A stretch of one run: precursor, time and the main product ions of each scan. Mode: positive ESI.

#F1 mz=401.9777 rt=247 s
128.0217:133 197.0141:149 220.9601:226 224.9968:104 249.0125:677 250.0628:131 256.0554:999 257.0291:97 274.0503:408 373.1658:608

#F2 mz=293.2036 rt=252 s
152.9994:103 197.0146:999 219.0343:73 222.9872:80 225.0088:479 235.0122:76 247.0607:749 249.0311:60 275.0406:553 276.0544:59

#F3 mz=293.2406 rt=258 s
197.0170:999 198.0340:50 205.0578:56 215.0214:65 219.0656:114 224.9723:472 247.0725:554 248.0569:86 275.0457:536 276.0123:50

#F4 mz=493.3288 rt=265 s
181.0572:70 196.9995:96 223.0250:181 293.0131:999 294.0630:131 303.0468:84 311.0542:866 337.9959:880 339.0133:320 340.0525:178

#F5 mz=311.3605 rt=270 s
145.0058:75 153.0508:50 177.0317:472 181.0508:71 199.0198:55 223.0332:112 293.0512:999 294.0707:146

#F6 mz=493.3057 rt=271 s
229.0941:999 230.1461:435 293.0900:250 311.0684:165 312.0888:630 338.0525:179 339.0269:131 474.0733:146 475.0889:279 476.0848:160

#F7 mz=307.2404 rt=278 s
131.0962:324 157.1133:247 177.0171:999 245.1684:117 273.0327:151 283.8876:172 287.0342:580 288.1137:270 289.0590:414 289.9750:127

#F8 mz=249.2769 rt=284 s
131.1056:215 157.0182:141 159.0657:657 161.0474:217 187.0801:999 189.0168:280 204.0336:246 216.0481:102 221.0912:227 231.0371:270

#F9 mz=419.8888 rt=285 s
217.0656:93 249.0547:506 250.0420:75 369.1249:45 371.1123:154 387.1773:73 400.1452:50 401.1382:999 402.1039:417 403.1356:117

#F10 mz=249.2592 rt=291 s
131.0238:403 159.0945:999 161.0705:410 171.0515:252 187.0213:790 189.0946:800 204.0043:426 221.0566:451 229.1298:202 231.1020:658

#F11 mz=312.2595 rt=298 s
117.0603:90 143.0705:100 145.0471:739 177.0540:999 178.0169:85 188.0282:198 218.0143:172 293.0626:439 294.1334:88 295.0399:102

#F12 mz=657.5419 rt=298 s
486.1122:121 487.1317:67 504.0912:68 621.1389:149 622.1864:87 639.1508:999 640.1337:302 641.1522:32

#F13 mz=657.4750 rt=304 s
486.1145:44 487.0952:47 504.0704:45 621.1339:103 622.2061:107 638.2227:43 639.1434:999 640.0986:340

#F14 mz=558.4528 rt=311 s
260.9952:40 263.0452:44 360.1615:999 361.1718:212 465.0308:53 497.0190:197 498.0611:55 539.1149:50 540.9902:136 542.0823:43

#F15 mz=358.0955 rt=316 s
257.9910:40 331.9664:53 338.0078:58 339.9432:999 340.9348:186

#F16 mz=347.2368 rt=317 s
221.0067:103 276.0850:118 294.1851:178 304.1603:93 310.0335:136 315.0106:999 315.9896:350 328.0255:84 328.9755:147 332.0812:199

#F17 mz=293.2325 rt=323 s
153.0278:96 196.9967:999 223.0355:134 224.9927:490 231.0658:87 247.0578:843 249.0231:166 260.9451:71 273.1127:102 275.0493:733

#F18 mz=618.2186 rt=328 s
298.0904:63 357.1326:164 358.1659:62 364.0975:128 481.1544:999 482.1714:208 488.1254:417 489.1416:139 530.2089:72 599.0825:63

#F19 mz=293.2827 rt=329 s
197.0333:917 205.0688:251 225.0070:564 231.0358:100 247.0849:999 249.0227:513 251.0125:124 265.0123:211 273.2231:219 275.0558:898

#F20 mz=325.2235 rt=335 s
181.0219:39 223.0321:410 224.0302:65 249.0343:598 250.0368:65 275.0603:163 276.0594:41 293.0414:999 294.0389:152 307.1039:85

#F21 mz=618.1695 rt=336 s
265.1050:129 297.0688:135 357.1065:282 481.1461:999 482.1904:225 488.1166:757 489.1711:227 599.1298:203 600.0955:159 601.0837:223

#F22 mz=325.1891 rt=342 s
181.0043:89 223.0237:324 224.0945:43 249.0278:541 275.0410:155 291.0664:47 293.0693:999 305.0505:209 306.1190:61 307.0995:182

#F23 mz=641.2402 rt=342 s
486.1228:66 487.1550:61 488.0785:190 489.1214:70 622.1946:79 623.1608:999 624.1414:288

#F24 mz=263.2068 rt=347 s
160.9983:463 161.9625:45 216.9902:285 220.1084:54 230.9695:814 231.9579:79 235.0138:53 244.9637:999 246.0274:62 247.9719:40

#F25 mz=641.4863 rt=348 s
487.1310:38 488.1248:63 499.1423:34 503.1643:37 579.0080:34 592.1010:31 622.1781:208 623.1540:999 624.1274:395 625.1697:93

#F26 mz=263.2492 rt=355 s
161.0150:352 177.0504:354 179.0218:373 205.0193:284 217.0297:471 219.0127:608 231.0185:625 234.9421:227 243.0509:222 244.9918:999

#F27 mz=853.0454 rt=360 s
398.3470:277 399.3276:65 706.4711:999 707.4185:462 708.4101:99

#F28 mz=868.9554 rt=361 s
398.3294:600 399.2979:101 560.4381:85 706.4365:999 707.3968:376 708.4785:89 722.4386:769 723.4197:388 724.3929:154 850.4869:65

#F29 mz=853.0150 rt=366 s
398.3148:316 399.3703:85 706.4353:999 707.4152:504 708.3866:110

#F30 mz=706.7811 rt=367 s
380.3153:99 398.3423:494 399.3115:180 560.3693:999 561.3260:449 562.3803:80

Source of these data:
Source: Fungi
Acquired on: amaZon X
Preparation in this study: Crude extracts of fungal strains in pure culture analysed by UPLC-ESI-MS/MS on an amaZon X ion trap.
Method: UPLC-ESI-MS/MS, amaZon X
Setting: root endosphere isolate
Material: crude extract of pure fungal culture
Dataset: Metabolomics-based chemotaxonomy of root endophytic fungi - UPLC-ESI-MS/MS dataset
Accession: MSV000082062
